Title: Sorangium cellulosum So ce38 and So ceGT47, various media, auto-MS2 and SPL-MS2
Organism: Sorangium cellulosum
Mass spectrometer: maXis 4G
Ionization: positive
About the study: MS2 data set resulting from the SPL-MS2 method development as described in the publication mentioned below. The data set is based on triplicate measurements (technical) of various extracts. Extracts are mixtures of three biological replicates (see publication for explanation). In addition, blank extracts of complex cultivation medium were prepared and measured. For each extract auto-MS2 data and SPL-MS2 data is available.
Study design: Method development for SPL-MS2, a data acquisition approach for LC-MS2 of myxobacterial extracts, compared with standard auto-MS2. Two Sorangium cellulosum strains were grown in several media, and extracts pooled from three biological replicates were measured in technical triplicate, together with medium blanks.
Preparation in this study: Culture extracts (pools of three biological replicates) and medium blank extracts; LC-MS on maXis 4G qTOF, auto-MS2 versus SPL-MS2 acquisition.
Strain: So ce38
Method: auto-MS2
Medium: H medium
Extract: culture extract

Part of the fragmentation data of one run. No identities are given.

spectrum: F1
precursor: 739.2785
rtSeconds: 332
peak_list:
- [199.181, 40]
- [227.176, 54]
- [257.125, 24]
- [299.171, 60]
- [341.217, 88]
- [342.221, 21]
- [356.146, 22]
- [367.174, 17]
- [367.236, 22]
- [368.156, 23]
- [384.257, 23]
- [385.182, 19]
- [412.257, 100]
- [413.259, 37]
- [455.211, 42]
- [476.739, 34]
- [477.241, 18]
- [480.318, 19]
- [497.346, 20]
- [498.266, 17]
- [696.355, 19]
- [697.351, 20]

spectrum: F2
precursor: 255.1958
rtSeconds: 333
peak_list:
- [171.081, 6]
- [181.065, 20]
- [182.068, 5]
- [184.052, 3]
- [197.061, 5]
- [198.068, 4]
- [199.076, 100]
- [200.079, 12]
- [209.061, 5]
- [210.067, 5]
- [211.075, 6]
- [226.062, 4]
- [227.071, 84]
- [228.075, 14]
- [237.055, 34]
- [238.058, 5]

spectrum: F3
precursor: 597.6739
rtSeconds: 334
peak_list:
- [185.166, 4]
- [199.180, 6]
- [213.159, 9]
- [215.139, 10]
- [225.164, 6]
- [226.163, 4]
- [227.176, 8]
- [255.065, 20]
- [256.069, 8]
- [256.166, 10]
- [270.181, 100]
- [271.185, 17]
- [324.227, 3]
- [341.255, 6]
- [355.268, 10]
- [363.655, 3]
- [369.250, 21]
- [383.264, 45]
- [384.267, 12]
- [437.311, 4]
- [454.336, 7]
- [482.331, 16]

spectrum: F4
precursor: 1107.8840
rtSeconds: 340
peak_list:
- [241.070, 8]
- [259.083, 9]
- [339.087, 10]
- [381.312, 7]
- [403.332, 11]
- [410.341, 8]
- [421.345, 77]
- [422.349, 28]
- [423.356, 9]
- [439.355, 100]
- [440.359, 42]
- [457.367, 31]
- [458.371, 13]
- [508.591, 8]
- [553.384, 11]
- [571.396, 18]
- [597.376, 14]
- [598.381, 9]
- [615.390, 12]
- [633.398, 12]
- [800.359, 8]
- [975.519, 7]

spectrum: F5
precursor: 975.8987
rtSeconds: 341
peak_list:
- [163.061, 18]
- [205.194, 6]
- [237.186, 5]
- [263.202, 7]
- [321.080, 9]
- [325.109, 5]
- [339.095, 6]
- [341.144, 5]
- [381.315, 6]
- [399.322, 7]
- [409.344, 6]
- [421.345, 38]
- [422.350, 12]
- [439.356, 69]
- [440.359, 32]
- [441.361, 12]
- [457.366, 100]
- [458.369, 43]
- [459.374, 11]
- [597.376, 5]
- [615.389, 15]
- [633.398, 6]

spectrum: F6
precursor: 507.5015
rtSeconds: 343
peak_list:
- [197.164, 4]
- [212.144, 5]
- [217.134, 79]
- [218.137, 16]
- [245.128, 100]
- [246.131, 21]
- [263.138, 29]
- [264.140, 6]
- [360.189, 26]
- [361.195, 8]
- [392.195, 22]
- [393.199, 7]
- [409.690, 4]
- [429.236, 4]
- [478.117, 5]
- [482.746, 4]
- [483.214, 5]
- [489.237, 5]
- [490.255, 4]
- [502.884, 6]

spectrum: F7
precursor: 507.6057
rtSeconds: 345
peak_list:
- [217.133, 69]
- [218.137, 17]
- [245.129, 100]
- [246.131, 12]
- [247.134, 3]
- [263.140, 26]
- [264.141, 6]
- [323.139, 2]
- [360.191, 16]
- [361.195, 5]
- [374.185, 3]
- [392.197, 14]
- [393.198, 12]
- [410.202, 2]
- [411.210, 3]
- [457.258, 2]
- [496.214, 3]
- [501.216, 2]
- [501.551, 5]
- [501.884, 3]
- [502.214, 7]
- [502.880, 3]

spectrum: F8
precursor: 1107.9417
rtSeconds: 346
peak_list:
- [163.061, 6]
- [295.101, 6]
- [321.082, 12]
- [339.091, 12]
- [381.314, 11]
- [403.333, 8]
- [409.344, 5]
- [421.345, 70]
- [422.348, 23]
- [423.356, 10]
- [439.356, 100]
- [440.359, 36]
- [441.365, 8]
- [457.367, 21]
- [458.368, 9]
- [553.385, 7]
- [571.398, 12]
- [572.401, 5]
- [597.376, 10]
- [598.380, 6]
- [615.387, 11]
- [616.391, 5]

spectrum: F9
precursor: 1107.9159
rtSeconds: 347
peak_list:
- [321.080, 12]
- [339.092, 7]
- [381.314, 10]
- [403.333, 11]
- [421.345, 61]
- [422.349, 17]
- [423.359, 10]
- [439.356, 100]
- [440.358, 34]
- [441.363, 7]
- [457.367, 21]
- [458.368, 8]
- [500.884, 9]
- [502.217, 14]
- [507.256, 8]
- [535.378, 8]
- [553.386, 9]
- [571.397, 14]
- [589.406, 7]
- [597.376, 19]
- [598.378, 8]
- [615.387, 13]

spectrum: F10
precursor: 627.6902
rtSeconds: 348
peak_list:
- [185.128, 11]
- [197.129, 10]
- [215.140, 29]
- [229.157, 9]
- [286.176, 38]
- [287.180, 8]
- [298.214, 11]
- [310.212, 58]
- [311.214, 11]
- [328.223, 47]
- [329.227, 19]
- [332.170, 8]
- [371.266, 24]
- [381.246, 12]
- [399.259, 100]
- [400.263, 35]
- [441.306, 9]
- [467.323, 7]
- [484.347, 14]
- [494.333, 17]
- [512.344, 33]
- [513.343, 8]

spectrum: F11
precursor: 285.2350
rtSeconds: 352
peak_list:
- [170.068, 2]
- [196.054, 4]
- [197.061, 9]
- [213.056, 5]
- [214.064, 5]
- [225.054, 15]
- [226.059, 3]
- [229.086, 22]
- [230.089, 3]
- [242.057, 33]
- [243.062, 5]
- [253.048, 3]
- [257.080, 4]
- [267.065, 2]
- [269.047, 3]
- [270.052, 100]
- [271.055, 14]

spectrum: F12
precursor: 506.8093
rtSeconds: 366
peak_list:
- [189.088, 70]
- [212.104, 57]
- [212.140, 34]
- [215.997, 100]
- [217.082, 56]
- [217.995, 54]
- [230.113, 29]
- [243.992, 41]
- [245.991, 25]
- [247.091, 26]
- [262.004, 37]
- [264.001, 33]
- [283.986, 51]
- [285.985, 31]
- [286.104, 41]
- [301.012, 26]
- [317.145, 41]
- [323.171, 29]
- [398.236, 26]
- [425.286, 52]
- [427.228, 31]
- [445.240, 73]

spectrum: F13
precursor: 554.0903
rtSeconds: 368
peak_list:
- [176.108, 15]
- [187.145, 24]
- [215.139, 39]
- [221.103, 10]
- [221.129, 66]
- [222.131, 12]
- [227.114, 100]
- [228.116, 12]
- [231.113, 40]
- [233.165, 13]
- [243.134, 30]
- [249.123, 48]
- [261.160, 10]
- [267.109, 23]
- [277.118, 15]
- [338.144, 20]
- [344.183, 25]
- [356.156, 37]
- [390.200, 34]
- [391.204, 13]
- [469.239, 21]
- [470.243, 10]

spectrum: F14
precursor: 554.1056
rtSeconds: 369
peak_list:
- [176.107, 25]
- [187.144, 25]
- [215.140, 37]
- [221.129, 91]
- [227.114, 100]
- [228.117, 16]
- [231.112, 50]
- [243.134, 47]
- [249.124, 69]
- [250.127, 16]
- [267.109, 34]
- [277.118, 23]
- [338.146, 33]
- [344.195, 18]
- [356.155, 60]
- [390.201, 36]
- [469.238, 30]
- [506.221, 61]
- [506.555, 54]
- [506.889, 43]
- [507.220, 44]
- [507.552, 25]

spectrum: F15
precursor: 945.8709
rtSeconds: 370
peak_list:
- [177.041, 8]
- [203.178, 8]
- [207.177, 7]
- [313.253, 8]
- [382.317, 8]
- [409.344, 10]
- [421.347, 65]
- [422.350, 21]
- [423.356, 11]
- [424.364, 9]
- [439.356, 100]
- [440.359, 24]
- [441.369, 17]
- [457.365, 17]
- [553.386, 7]
- [589.400, 7]
- [597.374, 9]
- [616.383, 6]
- [750.819, 10]
- [758.822, 8]
- [759.339, 10]
- [760.321, 8]

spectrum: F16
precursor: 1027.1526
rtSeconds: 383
peak_list:
- [298.212, 30]
- [355.196, 15]
- [356.199, 8]
- [369.287, 9]
- [397.280, 11]
- [398.282, 8]
- [426.233, 18]
- [494.330, 8]
- [526.302, 6]
- [630.323, 100]
- [631.166, 6]
- [631.326, 42]
- [632.328, 11]
- [638.389, 7]
- [652.400, 16]
- [703.376, 10]
- [729.386, 18]
- [730.392, 6]
- [751.469, 17]
- [752.470, 10]
- [822.505, 16]
- [823.508, 14]

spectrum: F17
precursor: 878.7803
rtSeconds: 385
peak_list:
- [293.097, 30]
- [311.108, 17]
- [317.077, 37]
- [333.070, 9]
- [335.088, 50]
- [336.090, 13]
- [374.099, 42]
- [375.103, 9]
- [390.092, 8]
- [392.109, 80]
- [393.112, 20]
- [479.140, 15]
- [497.154, 16]
- [560.296, 10]
- [560.547, 8]
- [648.177, 10]
- [666.188, 43]
- [667.191, 20]
- [684.200, 100]
- [685.202, 34]
- [686.197, 11]
- [702.210, 11]

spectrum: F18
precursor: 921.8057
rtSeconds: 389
peak_list:
- [293.099, 25]
- [311.109, 20]
- [317.077, 56]
- [318.079, 13]
- [335.088, 55]
- [374.098, 53]
- [390.095, 16]
- [392.109, 90]
- [393.113, 37]
- [452.776, 13]
- [479.139, 24]
- [480.148, 13]
- [497.151, 19]
- [530.181, 17]
- [648.177, 14]
- [666.189, 44]
- [667.191, 18]
- [682.188, 15]
- [684.198, 100]
- [685.204, 41]
- [686.200, 17]
- [702.209, 17]

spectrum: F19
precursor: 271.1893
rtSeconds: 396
peak_list:
- [153.019, 14]
- [165.017, 4]
- [169.068, 4]
- [171.943, 4]
- [187.041, 7]
- [187.076, 5]
- [197.060, 17]
- [198.778, 4]
- [201.056, 8]
- [203.069, 5]
- [213.054, 6]
- [215.071, 88]
- [216.072, 12]
- [225.054, 5]
- [226.061, 4]
- [227.068, 4]
- [229.048, 6]
- [242.057, 6]
- [243.066, 100]
- [244.068, 10]
- [253.050, 34]
- [254.049, 6]

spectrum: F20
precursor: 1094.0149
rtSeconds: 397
peak_list:
- [161.083, 11]
- [239.092, 36]
- [245.102, 19]
- [253.107, 34]
- [253.141, 11]
- [257.101, 53]
- [271.059, 26]
- [271.118, 78]
- [272.121, 16]
- [275.110, 18]
- [289.127, 35]
- [293.123, 35]
- [307.138, 58]
- [307.178, 10]
- [321.154, 100]
- [321.189, 13]
- [322.157, 20]
- [399.165, 20]
- [417.175, 16]
- [431.194, 16]
- [449.199, 11]
- [453.195, 42]

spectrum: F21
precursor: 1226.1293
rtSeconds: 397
peak_list:
- [239.091, 11]
- [253.107, 22]
- [257.103, 32]
- [271.118, 65]
- [275.112, 10]
- [289.128, 31]
- [293.123, 22]
- [307.138, 46]
- [308.140, 10]
- [321.154, 100]
- [322.157, 16]
- [399.165, 12]
- [417.176, 14]
- [431.190, 21]
- [439.180, 39]
- [440.182, 12]
- [449.199, 11]
- [453.194, 34]
- [467.210, 24]
- [1221.992, 59]
- [1222.997, 27]
- [1223.997, 10]

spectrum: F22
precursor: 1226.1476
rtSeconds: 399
peak_list:
- [257.102, 7]
- [271.120, 10]
- [275.111, 5]
- [289.128, 7]
- [293.123, 5]
- [307.137, 12]
- [321.155, 19]
- [403.156, 5]
- [431.189, 6]
- [439.178, 8]
- [453.192, 4]
- [468.216, 5]
- [594.040, 5]
- [1221.994, 100]
- [1222.996, 56]
- [1223.999, 14]

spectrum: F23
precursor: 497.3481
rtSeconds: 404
peak_list:
- [207.096, 3]
- [235.073, 3]
- [252.002, 3]
- [265.010, 5]
- [281.149, 3]
- [315.062, 5]
- [317.077, 100]
- [317.233, 3]
- [318.081, 22]
- [319.075, 6]
- [335.088, 74]
- [336.090, 20]
- [337.082, 15]
- [346.101, 12]
- [374.100, 11]
- [375.101, 6]
- [392.109, 7]

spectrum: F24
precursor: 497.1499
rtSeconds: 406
peak_list:
- [229.155, 3]
- [250.151, 3]
- [279.231, 3]
- [299.066, 5]
- [317.077, 100]
- [318.080, 18]
- [319.075, 10]
- [320.072, 3]
- [335.087, 44]
- [336.089, 9]
- [337.086, 8]
- [346.104, 14]
- [347.105, 4]
- [374.098, 11]
- [375.099, 5]
- [392.111, 3]
- [479.144, 3]

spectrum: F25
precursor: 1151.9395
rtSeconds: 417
peak_list:
- [169.122, 7]
- [187.133, 38]
- [188.137, 9]
- [205.143, 100]
- [206.146, 14]
- [245.102, 5]
- [253.106, 11]
- [257.102, 8]
- [271.118, 32]
- [272.122, 6]
- [289.126, 8]
- [303.144, 5]
- [307.138, 11]
- [321.153, 63]
- [322.159, 10]
- [351.200, 7]
- [365.217, 28]
- [366.214, 5]
- [399.162, 8]
- [431.189, 11]
- [467.211, 6]
- [525.284, 6]

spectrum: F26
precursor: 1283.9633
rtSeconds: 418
peak_list:
- [187.134, 25]
- [205.144, 100]
- [206.146, 13]
- [253.107, 14]
- [257.102, 8]
- [271.116, 35]
- [279.107, 7]
- [289.129, 13]
- [293.120, 6]
- [303.145, 9]
- [307.140, 26]
- [321.154, 73]
- [322.157, 11]
- [351.200, 16]
- [365.217, 37]
- [366.219, 11]
- [431.192, 7]
- [432.195, 6]
- [439.181, 17]
- [453.195, 6]
- [467.210, 13]
- [525.289, 11]

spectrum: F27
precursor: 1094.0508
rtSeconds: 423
peak_list:
- [161.081, 19]
- [239.092, 34]
- [245.100, 15]
- [253.107, 27]
- [257.102, 32]
- [258.105, 14]
- [271.117, 83]
- [272.121, 14]
- [275.113, 11]
- [289.129, 27]
- [293.122, 32]
- [303.143, 10]
- [307.138, 59]
- [307.174, 17]
- [321.154, 100]
- [322.157, 32]
- [399.163, 11]
- [423.361, 16]
- [431.189, 28]
- [453.195, 34]
- [467.209, 11]
- [848.845, 12]

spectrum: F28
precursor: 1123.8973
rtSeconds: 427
peak_list:
- [161.081, 7]
- [161.117, 7]
- [239.089, 7]
- [253.107, 13]
- [253.140, 6]
- [257.106, 7]
- [271.117, 33]
- [272.120, 6]
- [289.125, 11]
- [303.142, 9]
- [305.123, 7]
- [307.137, 12]
- [321.153, 100]
- [321.188, 27]
- [322.157, 19]
- [323.133, 42]
- [324.138, 14]
- [337.150, 8]
- [433.173, 7]
- [447.189, 9]
- [483.203, 8]
- [575.241, 7]

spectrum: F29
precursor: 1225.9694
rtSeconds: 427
peak_list:
- [161.080, 5]
- [239.091, 5]
- [253.106, 4]
- [257.102, 4]
- [271.118, 11]
- [275.113, 3]
- [293.122, 6]
- [307.140, 8]
- [321.156, 9]
- [321.191, 7]
- [323.133, 4]
- [399.167, 5]
- [417.178, 4]
- [425.163, 5]
- [439.184, 3]
- [453.195, 8]
- [613.260, 4]
- [1221.994, 100]
- [1222.999, 50]
- [1223.997, 10]

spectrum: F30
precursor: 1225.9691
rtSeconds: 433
peak_list:
- [271.118, 10]
- [293.120, 8]
- [307.139, 9]
- [321.153, 8]
- [321.190, 5]
- [417.176, 5]
- [431.190, 9]
- [439.184, 5]
- [453.197, 8]
- [1221.993, 100]
- [1222.995, 49]
- [1224.001, 11]
